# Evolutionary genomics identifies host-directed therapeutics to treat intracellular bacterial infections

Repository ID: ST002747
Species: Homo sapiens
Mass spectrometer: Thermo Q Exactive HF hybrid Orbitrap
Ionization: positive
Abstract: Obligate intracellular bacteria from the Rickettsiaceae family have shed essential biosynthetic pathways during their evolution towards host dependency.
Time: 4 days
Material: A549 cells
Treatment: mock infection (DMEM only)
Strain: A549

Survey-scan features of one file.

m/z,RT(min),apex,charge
373.045,6.03,1.4e6,-
585.525,6.04,4.5e6,1
847.726,6.04,2.1e6,-
780.572,6.04,2.1e6,-
1478.091,6.04,4.3e6,1
1548.217,6.04,3.8e6,-
1526.159,6.04,3.5e6,-
833.709,6.04,2.0e6,-
486.298,6.04,1.7e6,-
747.689,6.05,7.7e6,-
746.217,6.05,4.5e6,3
736.544,6.05,4.1e6,-
1436.070,6.05,2.1e6,-
935.643,6.06,1.2e6,-
745.432,6.06,5.9e6,1
1505.111,6.06,2.1e6,-
1528.170,6.07,2.5e6,1
804.661,6.07,2.4e6,-
821.587,6.07,2.1e6,-
827.666,6.08,5.5e6,-
934.639,6.08,2.2e6,-
830.590,6.08,2.0e6,-
611.541,6.08,1.9e6,-
1549.177,6.08,1.7e6,-
1547.230,6.09,7.5e6,-
768.588,6.09,4.5e6,1
301.787,6.09,4.2e6,-
773.845,6.09,2.2e6,-
835.670,6.09,1.7e6,-
714.544,6.09,3.8e6,1
773.009,6.09,3.1e6,-
1530.213,6.09,2.4e6,-
825.647,6.09,2.4e6,-
802.658,6.09,1.2e6,-
676.528,6.10,6.4e6,1
828.668,6.10,3.4e6,1
773.558,6.10,1.9e6,-
1528.186,6.10,1.9e6,1
1552.183,6.10,1.8e6,-
348.201,6.10,1.6e6,-
